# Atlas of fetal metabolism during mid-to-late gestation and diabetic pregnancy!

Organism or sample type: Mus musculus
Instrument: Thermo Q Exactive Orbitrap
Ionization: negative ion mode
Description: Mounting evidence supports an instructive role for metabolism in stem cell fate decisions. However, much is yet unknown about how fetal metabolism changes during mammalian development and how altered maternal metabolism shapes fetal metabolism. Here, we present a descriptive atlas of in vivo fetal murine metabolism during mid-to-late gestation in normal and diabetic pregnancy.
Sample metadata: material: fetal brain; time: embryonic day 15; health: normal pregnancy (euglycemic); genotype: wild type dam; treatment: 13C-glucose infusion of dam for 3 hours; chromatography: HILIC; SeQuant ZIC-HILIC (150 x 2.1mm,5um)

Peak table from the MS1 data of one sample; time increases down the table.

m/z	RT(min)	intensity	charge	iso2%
402.009	10.98	5.4e4	-	-
249.143	10.98	4.8e4	-	-
205.033	10.98	4.4e4	-	-
175.023	10.98	4.2e4	-	-
252.467	10.98	4.0e4	-	-
525.016	10.98	3.7e4	-	-
521.954	10.98	2.6e4	-	-
363.979	10.98	2.4e4	-	-
193.056	10.98	2.1e4	-	-
272.971	10.98	1.9e4	-	-
458.946	10.98	1.8e4	1	-
139.013	10.98	1.4e4	-	-
213.184	10.98	1.1e4	-	-
123.945	10.98	1.1e4	-	-
110.034	10.98	1.0e4	-	-
163.059	10.98	8.5e3	-	-
264.974	11.04	7.5e4	2	-
503.957	11.04	3.8e4	-	-
525.923	11.04	3.4e4	1	-
128.070	11.04	2.9e4	-	-
579.951	11.04	2.0e4	-	-
505.944	11.04	1.8e4	-	-
187.144	11.04	1.5e4	-	-
601.918	11.04	1.3e4	-	-
360.957	11.04	1.0e4	-	-
398.953	11.04	1.0e4	-	-
504.440	11.04	9.1e3	-	-
370.018	11.10	4.2e4	-	-
286.067	11.10	4.0e4	-	-
326.059	11.10	3.7e4	-	-
402.054	11.10	3.5e4	-	-
189.123	11.10	3.1e4	-	-
300.457	11.10	2.4e4	-	-
180.951	11.10	1.8e4	-	-
238.909	11.10	1.6e4	-	-
254.912	11.10	1.2e4	-	-
304.059	11.15	1.4e5	-	-
183.029	11.15	4.6e4	-	-
248.022	11.15	4.3e4	1	-
462.064	11.15	3.8e4	-	-
230.528	11.15	2.3e4	-	-
328.057	11.15	1.7e4	-	-
204.032	11.15	1.6e4	-	-
189.072	11.15	1.5e4	-	-
364.982	11.15	9.6e3	-	-
422.085	11.21	1.2e5	1	-
251.040	11.21	2.0e4	-	-
182.943	11.21	2.0e4	-	-
368.997	11.21	2.0e4	-	-
338.047	11.21	9.4e3	-	-
131.081	11.27	1.0e5	1	-
182.956	11.27	5.9e4	-	-
116.981	11.27	2.0e4	-	-
161.007	11.27	1.9e4	-	-
216.927	11.33	3.5e4	-	-
432.124	11.33	1.9e4	-	-
247.962	11.33	1.5e4	-	-
386.032	11.33	1.4e4	-	-
201.985	11.33	1.0e4	-	-
238.869	11.39	1.7e5	-	-
118.950	11.39	6.5e4	-	-
182.937	11.39	4.2e4	-	-
159.892	11.39	3.3e4	-	-
156.893	11.39	3.3e4	-	-
164.894	11.39	2.5e4	-	-
196.927	11.39	1.6e4	-	-
312.848	11.39	1.3e4	-	-
241.869	11.39	1.1e4	-	-
220.898	11.39	9.3e3	-	-
237.870	11.44	1.6e5	-	-
234.871	11.44	1.4e5	-	-
236.869	11.44	9.3e4	-	-
239.870	11.44	9.0e4	-	-
242.871	11.44	8.4e4	-	-
162.892	11.44	5.8e4	-	-
136.960	11.44	3.9e4	-	-
176.940	11.44	3.8e4	-	-
160.891	11.44	3.6e4	-	-
158.891	11.44	2.2e4	-	-
161.892	11.44	2.2e4	-	-
318.847	11.44	1.9e4	-	-
315.847	11.44	1.6e4	-	-
316.846	11.44	1.3e4	-	-
168.029	11.44	9.9e3	-	-
148.032	11.44	9.3e3	-	-
94.991	11.50	6.7e4	-	-
302.050	11.50	4.3e4	-	-
382.951	11.50	1.5e4	-	-
184.936	11.50	1.4e4	-	-
330.038	11.50	8.2e3	-	-
404.129	11.56	2.0e4	-	-
125.059	11.56	8.9e3	-	-
330.998	11.56	8.6e3	-	-
173.007	11.62	1.9e5	-	-
601.007	11.62	5.4e4	-	-
497.063	11.62	3.9e4	-	-
289.008	11.62	2.7e4	-	-
585.044	11.62	1.9e4	-	-
622.989	11.62	1.7e4	-	-
187.119	11.62	1.6e4	-	-
252.923	11.62	9.7e3	-	-
202.941	11.68	4.4e4	-	-
182.896	11.68	4.2e4	-	-
559.926	11.68	2.1e4	-	-
272.470	11.68	2.0e4	-	-
231.948	11.68	1.8e4	-	-
663.908	11.68	1.5e4	-	-
217.103	11.68	1.1e4	-	-
362.049	11.68	9.6e3	-	-
271.472	11.74	1.3e5	2	-
159.112	11.74	5.1e4	-	-
565.929	11.74	5.1e4	1	21
229.953	11.74	3.9e4	-	-
182.929	11.74	2.4e4	-	-
204.937	11.74	1.9e4	-	-
279.071	11.74	1.9e4	-	-
641.925	11.74	1.7e4	-	-
199.105	11.74	1.6e4	-	-
581.907	11.74	1.4e4	-	-
532.965	11.74	9.8e3	-	-
141.919	11.74	9.8e3	-	-
85.003	11.74	9.3e3	-	-
143.914	11.79	1.7e5	-	-
196.893	11.79	3.6e4	-	-
144.914	11.79	1.9e4	-	-
116.912	11.79	1.6e4	-	-
187.904	11.79	1.3e4	-	-
195.912	11.79	1.1e4	-	-
286.012	11.85	2.8e4	-	-
587.912	11.85	1.6e4	-	-
116.893	11.85	1.2e4	-	-
273.882	11.91	2.8e4	-	-
152.925	11.91	2.5e4	-	-
216.852	11.91	2.5e4	-	-
272.017	11.91	2.0e4	-	-
194.912	11.91	1.0e4	-	-
144.109	11.91	8.3e3	-	-
156.907	11.91	8.1e3	-	-
156.941	11.97	8.1e4	-	-
184.966	11.97	8.0e4	-	-
196.902	11.97	5.6e4	-	-
194.950	11.97	1.8e4	-	-
316.888	11.97	1.7e4	-	-
307.994	11.97	1.6e4	-	-
273.890	11.97	1.6e4	-	-
258.890	11.97	1.5e4	-	-
132.983	11.97	1.4e4	-	-
274.879	11.97	1.3e4	-	-
176.894	11.97	1.1e4	-	-
116.932	11.97	1.0e4	-	-
72.968	11.97	1.0e4	-	-
485.196	11.97	9.9e3	-	-
171.959	11.97	9.8e3	-	-
240.888	11.97	9.6e3	-	-
189.957	11.97	9.5e3	-	-
272.882	12.03	1.4e5	-	-
114.932	12.03	1.2e5	-	-
323.144	12.03	8.6e4	1	-
172.969	12.03	3.9e4	-	-
99.924	12.03	3.0e4	-	-
116.941	12.03	2.1e4	-	-
116.931	12.03	2.0e4	-	-
345.126	12.03	1.6e4	-	-
244.904	12.03	1.5e4	-	-
260.891	12.03	1.5e4	-	-
116.930	12.03	1.4e4	-	-
116.961	12.03	1.4e4	-	-
297.151	12.03	1.3e4	-	-
194.913	12.03	1.2e4	-	-
134.984	12.03	1.1e4	-	-
194.939	12.03	1.1e4	-	-
236.886	12.03	1.1e4	-	-
167.942	12.03	1.1e4	-	-
312.901	12.03	9.9e3	-	-
165.942	12.03	9.6e3	-	-
280.903	12.03	8.5e3	-	-
122.966	12.09	1.3e5	-	-
94.991	12.09	8.9e4	-	-
140.964	12.09	8.4e4	-	-
206.045	12.09	7.6e4	-	-
118.925	12.09	7.0e4	-	-
158.942	12.09	6.9e4	-	-
180.956	12.09	5.1e4	1	-
166.956	12.09	4.6e4	-	-
228.930	12.09	4.6e4	-	-
224.914	12.09	4.5e4	-	-
222.914	12.09	4.2e4	-	-
136.948	12.09	3.4e4	-	-
206.948	12.09	3.2e4	-	-
246.928	12.09	3.0e4	-	-
290.028	12.09	2.8e4	-	-
138.909	12.09	2.5e4	-	-
290.892	12.09	2.5e4	-	-
328.923	12.09	2.4e4	-	-
254.918	12.09	2.3e4	-	-
268.070	12.09	2.1e4	-	-
312.010	12.09	2.1e4	-	-
156.919	12.09	2.0e4	-	-
134.893	12.09	2.0e4	-	-
264.907	12.09	1.8e4	-	-
148.960	12.09	1.7e4	-	-
134.971	12.09	1.6e4	-	-
162.959	12.09	1.4e4	-	-
220.935	12.09	1.4e4	-	-
215.046	12.09	1.3e4	-	-
350.859	12.09	1.3e4	-	-
294.902	12.09	1.3e4	-	-
174.916	12.09	1.2e4	-	-
290.015	12.09	1.2e4	-	-
154.958	12.09	1.1e4	-	-
172.975	12.09	9.5e3	-	-
109.039	12.09	9.4e3	-	-
192.910	12.14	8.4e4	-	-
188.938	12.14	8.3e4	-	-
250.946	12.14	3.9e4	-	-
204.912	12.14	3.4e4	-	-
192.918	12.14	2.6e4	-	-
138.940	12.14	2.6e4	-	-
198.953	12.14	2.3e4	-	-
116.914	12.14	2.0e4	-	-
184.950	12.14	1.9e4	-	-
158.974	12.14	1.9e4	-	-
194.895	12.14	1.3e4	-	-
298.912	12.14	1.1e4	-	-
314.884	12.14	1.0e4	-	-
242.912	12.14	9.9e3	-	-
194.875	12.14	9.5e3	-	-
76.990	12.14	9.3e3	-	-
305.993	12.14	9.3e3	-	-
297.242	12.14	9.1e3	-	-
250.035	12.20	6.3e4	-	-
140.976	12.20	5.3e4	-	-
235.952	12.20	2.2e4	-	-
184.937	12.20	1.5e4	-	-
142.961	12.20	1.3e4	-	-
112.002	12.20	1.2e4	-	-
276.930	12.20	1.1e4	-	-
244.873	12.20	9.3e3	-	-
154.945	12.26	3.5e4	-	-
173.956	12.26	2.6e4	-	-
174.953	12.26	1.7e4	-	-
269.022	12.26	1.6e4	-	-
129.999	12.26	8.7e3	-	-
265.056	12.32	1.8e5	-	-
319.062	12.32	1.8e5	-	-
313.184	12.32	1.5e5	-	-
203.087	12.32	1.2e5	-	-
219.065	12.32	7.6e4	-	-
251.061	12.32	4.7e4	-	-
291.054	12.32	4.6e4	-	-
243.080	12.32	4.4e4	-	-
287.038	12.32	4.2e4	-	-
269.072	12.32	3.9e4	-	-
285.037	12.32	3.8e4	-	-
238.107	12.32	3.0e4	-	-
212.087	12.32	2.6e4	-	-
269.060	12.32	2.4e4	-	-
265.044	12.32	2.3e4	-	-
139.005	12.32	2.3e4	-	-
196.908	12.32	2.0e4	-	-
170.081	12.32	1.9e4	-	-
232.923	12.32	1.7e4	-	-
99.007	12.32	1.4e4	-	-
173.044	12.32	1.3e4	-	-
281.021	12.32	1.2e4	-	-
185.089	12.38	2.0e5	-	-
115.919	12.38	1.5e5	-	-
170.995	12.38	1.5e5	-	-
245.022	12.38	1.0e5	-	-
229.079	12.38	7.6e4	-	-
331.182	12.38	6.0e4	-	-
110.022	12.38	5.5e4	-	-
183.027	12.38	3.8e4	-	-
195.049	12.38	3.8e4	-	-
223.086	12.38	3.7e4	-	-
100.932	12.38	3.5e4	-	-
483.983	12.38	3.5e4	-	-
351.181	12.38	2.8e4	-	-
406.900	12.38	2.7e4	-	-
381.201	12.38	2.6e4	-	-
293.175	12.38	2.6e4	-	-
156.065	12.38	2.3e4	-	-
188.091	12.38	1.9e4	-	-
233.102	12.38	1.9e4	-	-
226.107	12.38	1.7e4	-	-
690.055	12.38	1.5e4	-	-
260.128	12.38	1.1e4	-	-
440.019	12.43	1.4e5	1	-
462.001	12.43	6.5e4	-	-
553.130	12.43	6.0e4	-	-
510.114	12.43	5.8e4	-	-
504.112	12.43	5.3e4	-	-
182.895	12.43	4.7e4	-	-
510.130	12.43	4.0e4	-	-
526.093	12.43	3.5e4	-	-
182.996	12.43	2.8e4	-	-
441.968	12.43	2.4e4	-	-
240.142	12.43	1.5e4	-	-
145.085	12.43	1.4e4	-	-
191.046	12.43	1.3e4	-	-
141.018	12.43	1.1e4	-	-
184.096	12.43	9.5e3	-	-
135.065	12.43	8.8e3	-	-
319.994	12.48	2.0e5	-	-
194.028	12.48	1.3e5	-	-
488.134	12.48	9.9e4	1	-
490.122	12.48	7.3e4	-	-
195.032	12.48	4.7e4	-	-
301.989	12.48	4.3e4	-	-
106.531	12.48	1.9e4	-	-
127.038	12.48	1.8e4	-	-
159.471	12.48	1.6e4	-	-
306.063	12.48	1.5e4	-	-
99.018	12.48	1.3e4	-	-
125.034	12.48	1.3e4	-	-
189.075	12.48	9.9e3	-	-
77.013	12.48	9.6e3	-	-
137.531	12.53	2.1e5	-	-
172.060	12.53	1.8e5	-	-
80.015	12.53	1.6e5	-	-
284.039	12.53	1.4e5	-	-
173.007	12.53	1.0e5	-	-
196.060	12.53	1.0e5	-	-
358.017	12.53	9.0e4	-	-
150.520	12.53	8.3e4	-	-
665.088	12.53	6.2e4	-	-
380.027	12.53	5.7e4	-	-
852.215	12.53	5.3e4	1	-
129.027	12.53	5.2e4	-	-
398.037	12.53	4.3e4	-	-
107.520	12.53	3.8e4	-	-
86.023	12.53	3.5e4	-	-
213.063	12.53	3.3e4	-	-
783.065	12.53	2.7e4	-	-
75.513	12.53	2.7e4	-	-
172.023	12.53	2.6e4	-	-
281.248	12.53	2.0e4	-	-
184.987	12.53	2.0e4	-	-
73.679	12.53	1.9e4	-	-
253.085	12.53	1.4e4	-	-
72.007	12.53	9.1e3	-	-
320.035	12.58	1.5e5	-	-
984.178	12.58	1.5e5	1	-
342.030	12.58	1.3e5	1	17
71.238	12.58	1.1e5	-	-
679.078	12.58	1.0e5	1	-
531.147	12.58	1.0e5	1	-
320.091	12.58	6.2e4	-	-
701.059	12.58	5.8e4	-	-
417.991	12.58	5.6e4	-	-
320.014	12.58	5.1e4	-	-
182.990	12.58	5.0e4	-	-
761.087	12.58	4.8e4	-	-
71.236	12.58	3.6e4	-	-
362.029	12.58	3.4e4	-	-
129.515	12.58	3.0e4	-	-
244.165	12.58	3.0e4	-	-
362.016	12.58	2.8e4	-	-
71.349	12.58	2.5e4	-	-
184.951	12.58	2.5e4	-	-
346.057	12.58	2.2e4	-	-
126.054	12.58	2.1e4	-	-
185.153	12.58	2.1e4	-	-
258.060	12.58	2.1e4	-	-
896.176	12.58	1.6e4	-	-
100.021	12.58	1.5e4	-	-
163.060	12.58	1.2e4	-	-
215.091	12.58	1.1e4	-	-
251.164	12.58	1.0e4	-	-
200.001	12.58	1.0e4	-	-
685.094	12.65	1.6e5	1	10
424.034	12.65	1.3e5	1	-
423.037	12.65	4.1e4	-	-
687.069	12.65	2.7e4	-	-
723.041	12.65	2.6e4	-	-
160.023	12.65	2.1e4	-	-
127.075	12.65	1.9e4	-	-
114.956	12.65	1.6e4	-	-
230.985	12.65	1.5e4	-	-
155.106	12.65	1.2e4	-	-
154.049	12.65	1.2e4	-	-
141.054	12.65	9.8e3	-	-
358.007	12.71	7.6e4	-	-
182.937	12.71	5.2e4	-	-
306.165	12.71	5.0e4	-	-
707.072	12.71	4.3e4	-	-
182.992	12.71	4.2e4	-	-
502.010	12.71	4.0e4	-	-
461.987	12.71	3.6e4	-	-
874.196	12.71	2.5e4	-	-
360.041	12.71	2.1e4	-	-
122.023	12.71	1.8e4	-	-
166.021	12.71	1.5e4	-	-
221.181	12.71	1.5e4	-	-
152.070	12.71	1.4e4	-	-
341.997	12.71	1.3e4	-	-
294.992	12.71	1.2e4	-	-
364.012	12.76	5.7e4	-	-
440.006	12.76	4.9e4	-	-
379.999	12.76	3.0e4	-	-
